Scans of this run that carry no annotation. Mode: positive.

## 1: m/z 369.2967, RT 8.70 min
71.0143 16
123.0896 12
127.0821 11
149.1345 14
152.0396 11
161.1348 13
216.1477 15
324.3233 65
325.3253 25
369.2991 100

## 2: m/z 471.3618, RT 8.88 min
167.0444 16
179.0020 18
199.1444 17
243.9281 17
245.0875 17
275.2820 17
277.0956 16
307.1120 25
442.2919 17
471.3647 100

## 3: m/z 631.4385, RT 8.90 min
151.0805 15
285.2757 17
307.1053 16
410.2892 16
504.3316 15
506.3291 15
538.7746 15
550.0219 15
620.0396 17
631.4370 100

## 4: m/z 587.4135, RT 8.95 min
154.0611 16
184.8982 18
189.1275 21
216.1391 23
262.1433 19
317.1894 16
416.2092 22
421.2552 53
422.2690 32
587.4056 100

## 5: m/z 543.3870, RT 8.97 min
87.0536 15
98.9904 16
119.1133 16
135.0853 13
193.0822 13
219.1236 12
232.2861 15
269.1367 14
271.1395 18
543.3893 100

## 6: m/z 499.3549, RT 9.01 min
121.1083 14
142.9396 26
165.0284 14
185.0800 13
219.1787 14
246.1464 14
254.1442 13
335.2143 33
387.2186 18
499.3582 100

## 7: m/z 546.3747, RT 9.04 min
207.0736 14
225.0787 22
258.1490 17
276.1622 19
288.1602 14
322.1219 17
377.1957 20
470.2930 14
489.3193 21
546.3729 100

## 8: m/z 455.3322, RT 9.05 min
138.0700 13
205.1587 13
240.1278 13
240.2695 11
279.2244 15
374.7470 13
419.2887 13
437.2027 13
452.2939 14
455.3339 100

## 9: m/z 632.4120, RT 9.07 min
244.1314 12
251.1023 12
309.1490 11
348.1308 11
349.1518 15
460.2613 26
463.2284 11
520.2865 13
572.3857 26
632.4122 100

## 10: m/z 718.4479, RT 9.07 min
140.0742 10
164.9216 9
311.2014 9
334.1780 9
371.3224 9
446.2646 9
606.3087 10
658.4298 22
658.5026 10
718.4495 100

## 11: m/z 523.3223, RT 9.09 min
116.9773 14
150.0956 14
163.1112 13
190.1268 14
196.9905 14
202.1263 14
212.8744 14
441.4272 13
521.3112 15
523.3181 100

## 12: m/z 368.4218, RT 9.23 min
82.9544 17
111.0751 19
119.9846 14
165.1283 13
193.1647 17
230.1456 13
324.3218 51
325.3287 16
335.1905 15
368.4230 100

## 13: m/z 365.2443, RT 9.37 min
120.1065 92
149.0272 76
150.0291 75
157.1130 71
183.1857 79
184.1690 75
184.9007 100
191.1780 72
196.0597 88
363.2420 96

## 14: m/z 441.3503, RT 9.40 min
95.0551 15
109.1084 15
119.0890 17
156.0135 15
163.1519 18
167.0776 17
184.8842 15
328.1930 17
399.2435 17
441.3528 100

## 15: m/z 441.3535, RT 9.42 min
107.0628 13
114.9568 14
121.0648 12
125.0335 14
152.1182 14
215.1282 13
271.1654 13
401.3074 13
439.3252 19
441.3527 100

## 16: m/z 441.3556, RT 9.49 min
147.1198 8
167.0348 9
172.1340 9
185.1366 10
187.0129 8
205.0226 9
262.8639 8
328.0136 9
329.1342 10
441.3549 100

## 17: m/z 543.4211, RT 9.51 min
135.1036 18
167.0780 30
183.0690 31
212.1259 33
223.0960 17
370.2679 25
371.2498 22
482.3812 21
500.3976 18
543.4250 100

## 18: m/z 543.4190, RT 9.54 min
139.0812 24
156.0710 40
167.0732 32
185.0828 26
197.0893 21
258.1335 35
259.1416 22
370.2590 34
482.3795 28
543.4184 100

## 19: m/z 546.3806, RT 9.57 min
137.0637 21
137.1023 26
139.0790 25
185.0834 34
434.2509 78
437.2149 18
543.4208 27
544.3566 49
544.4351 20
546.3740 100

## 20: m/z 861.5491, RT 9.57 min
415.1721 100
416.1782 34
471.2327 97
472.2371 36
527.3004 79
528.2989 41
563.2272 55
581.2344 87
583.3676 37
731.4177 32

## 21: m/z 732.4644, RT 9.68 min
184.0771 21
261.1608 7
306.1695 23
311.1014 7
320.1825 10
324.1734 10
612.4247 7
620.3413 8
672.4501 20
732.4635 100

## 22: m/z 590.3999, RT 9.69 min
109.0337 17
177.0897 28
241.1204 19
265.1867 19
470.6547 17
478.2803 17
479.2802 18
532.3793 19
587.5380 18
590.4018 100

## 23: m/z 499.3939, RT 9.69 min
95.0939 12
123.1292 10
237.9547 10
265.2112 10
286.1691 10
357.1442 11
440.8425 9
496.8502 10
497.3726 14
499.3946 100

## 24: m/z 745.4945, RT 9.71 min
154.9630 15
552.3621 16
604.5212 22
637.3096 16
663.4984 33
685.4694 32
686.4688 22
686.6512 16
687.4833 26
745.4946 100

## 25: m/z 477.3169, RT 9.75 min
137.0698 9
153.0568 17
154.0585 16
235.0660 9
311.2989 18
311.3347 8
365.1907 17
366.1938 22
474.9949 11
477.3179 100

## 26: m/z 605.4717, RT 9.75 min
191.1286 14
235.1422 16
251.1387 14
295.1908 15
307.2276 52
321.2392 16
546.8234 16
603.4105 26
603.5290 16
605.4733 100

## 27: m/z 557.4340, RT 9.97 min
166.0962 21
181.0876 19
208.1444 14
318.2041 14
446.2524 14
449.2459 14
515.3135 15
554.8517 16
555.4102 24
557.4363 100

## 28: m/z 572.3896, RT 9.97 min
202.1255 27
248.1288 43
266.1368 48
317.1695 17
400.2404 30
401.2500 22
460.2611 31
461.2633 16
512.3659 19
572.3885 100

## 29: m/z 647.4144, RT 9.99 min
235.1312 21
263.1296 19
281.1374 38
282.1440 17
321.3151 20
475.2681 17
476.2682 18
587.3981 18
645.2681 18
647.4157 100

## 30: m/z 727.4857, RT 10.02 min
89.0698 17
343.1977 16
361.2169 30
362.2131 23
388.2477 19
477.3903 14
685.4349 100
686.4338 55
687.4519 15
727.4891 43

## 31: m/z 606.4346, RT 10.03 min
190.1260 32
235.1356 27
258.1497 60
276.1607 100
277.1673 27
322.1638 50
336.1813 40
434.2922 28
494.3057 38
606.4327 68

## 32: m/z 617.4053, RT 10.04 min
157.1261 37
215.1662 16
287.0512 21
547.8329 19
614.4863 25
614.5427 19
615.4492 19
615.4652 25
615.5791 17
617.3997 100

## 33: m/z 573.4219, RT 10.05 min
177.0915 31
223.0602 12
247.1123 14
266.1445 13
359.2314 17
377.2391 21
460.2596 14
461.2984 13
462.2982 13
573.4194 100

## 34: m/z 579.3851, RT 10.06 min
165.1412 8
200.0517 8
215.0203 8
301.8088 8
337.1316 12
447.3195 8
465.2397 8
467.2582 14
577.3732 21
579.3865 100

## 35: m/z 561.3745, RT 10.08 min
109.1057 15
232.0190 17
263.1410 14
334.1721 14
413.8194 16
474.3578 14
559.3780 50
559.4288 16
559.5276 26
561.3755 100

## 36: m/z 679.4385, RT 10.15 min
237.0724 17
239.0902 22
495.2642 30
551.3183 23
552.3409 18
607.3857 37
619.4088 16
664.4522 25
677.4150 45
679.4374 100

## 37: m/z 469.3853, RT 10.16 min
80.9554 12
123.1248 12
140.9105 15
140.9695 14
159.1176 12
190.9966 13
255.1660 13
271.2437 12
467.2369 12
469.3831 100

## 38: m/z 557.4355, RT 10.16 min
101.0695 5
191.0708 4
219.1849 4
224.1360 4
237.1092 4
250.1800 4
402.9812 4
408.4426 4
555.4610 4
557.4366 100

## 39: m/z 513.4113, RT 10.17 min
135.1244 3
167.1115 3
180.0810 3
195.1064 3
199.0971 2
227.1342 3
231.1028 2
256.2661 3
318.7900 3
513.4110 100

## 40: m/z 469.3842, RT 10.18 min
109.1086 4
121.1115 4
131.1703 4
230.1489 4
265.2180 6
294.1093 4
332.3437 4
344.2256 4
362.3338 5
469.3857 100

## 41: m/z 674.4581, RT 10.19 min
163.1168 16
237.0736 33
240.0909 17
250.1269 18
255.0870 21
279.1979 17
421.2181 19
565.2895 16
617.3924 17
674.4606 100

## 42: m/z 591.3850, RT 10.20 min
193.0533 19
211.0630 19
213.0807 23
285.1319 13
310.3101 17
419.2383 13
479.2575 21
481.2746 22
531.3669 19
591.3842 100

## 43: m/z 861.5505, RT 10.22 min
415.1766 71
416.1761 28
471.2366 91
472.2411 29
527.2983 100
528.3043 29
563.2259 23
581.2352 41
637.2986 24
731.4130 22

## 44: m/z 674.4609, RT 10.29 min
211.1176 18
214.0768 17
250.1435 21
251.1377 18
335.2195 20
367.2158 19
417.2946 21
421.2519 23
502.3153 25
674.4622 100

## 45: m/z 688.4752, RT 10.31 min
249.1108 8
251.0925 11
269.0979 8
308.1489 14
309.1470 7
576.3510 10
577.3413 7
685.4335 48
686.4448 34
688.4757 100

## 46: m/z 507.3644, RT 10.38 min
167.9298 12
184.8904 13
281.0981 12
306.8097 12
371.1583 20
375.2212 14
395.2398 33
396.2497 12
505.3534 35
507.3601 100

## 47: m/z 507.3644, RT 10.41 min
194.2107 12
211.0631 13
370.4116 12
371.1695 14
395.2408 19
460.3412 11
504.2896 14
505.3410 14
505.3781 20
507.3619 100

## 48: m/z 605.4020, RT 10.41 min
225.0767 48
226.0830 22
490.3133 29
493.2780 33
545.3804 28
546.3768 20
602.4393 74
602.4908 28
603.4406 69
605.4006 100

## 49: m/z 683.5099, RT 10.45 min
186.1280 39
262.1432 67
290.1394 52
306.1327 34
308.1495 100
308.2170 31
309.1519 29
519.3687 42
520.3773 28
628.4354 31

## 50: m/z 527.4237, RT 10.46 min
119.0912 11
158.9644 12
184.1309 11
190.9441 12
232.0611 11
241.1077 12
278.9979 11
478.3423 12
525.3839 11
527.4263 100

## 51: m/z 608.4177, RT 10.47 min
117.0953 31
225.0754 46
226.0756 40
227.0913 46
495.2786 32
545.3823 33
605.3986 52
605.4448 77
606.4061 53
608.4186 100

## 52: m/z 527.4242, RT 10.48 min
109.1186 8
173.0340 9
198.9198 9
199.9219 13
209.0946 9
235.0959 9
313.2026 9
369.1145 10
417.2143 8
527.4237 100

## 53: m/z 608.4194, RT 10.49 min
207.0684 32
227.0867 23
422.2330 22
439.1989 23
492.3401 27
495.2944 26
605.4002 72
605.4996 25
606.4064 32
608.4166 100

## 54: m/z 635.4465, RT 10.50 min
107.9819 12
151.0046 13
168.0815 13
188.9200 13
347.2524 15
521.3088 25
522.3102 15
523.3184 34
633.4315 42
635.4519 100

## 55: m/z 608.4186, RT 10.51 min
177.0555 48
208.0673 31
239.0543 69
271.1554 31
493.3209 44
495.2903 80
547.3962 46
605.3971 100
606.4072 35
608.4227 96

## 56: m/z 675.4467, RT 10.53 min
87.0552 18
124.0949 12
157.1243 33
206.1447 12
235.1633 12
302.1491 13
318.2290 12
460.7197 13
673.5081 25
675.4449 100

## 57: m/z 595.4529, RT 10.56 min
192.1424 21
262.1087 32
264.1195 41
309.3243 37
310.3096 58
311.3092 20
313.1935 25
327.3318 26
462.2689 20
595.4509 100

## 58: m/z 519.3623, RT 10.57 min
249.1587 16
294.1288 13
348.8945 13
389.2917 14
407.2347 23
407.2794 13
408.2421 15
473.3876 16
517.4136 17
519.3613 100

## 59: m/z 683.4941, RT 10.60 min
107.9755 14
118.1019 12
303.2048 13
377.2515 12
457.0995 12
519.3657 100
520.3721 16
626.4345 15
626.4713 12
683.4923 46

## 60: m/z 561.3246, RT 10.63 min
149.0254 14
184.9008 16
229.2149 16
459.4412 20
479.0109 15
515.3172 16
516.3347 16
559.3782 47
559.5122 19
561.3246 100

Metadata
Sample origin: Mus musculus
Instrument: maXis
Method: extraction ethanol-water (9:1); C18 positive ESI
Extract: ethanol-water (9:1)
Sex: female
Genotype: germ free
Health: healthy
Dataset: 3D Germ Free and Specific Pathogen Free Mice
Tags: mouse
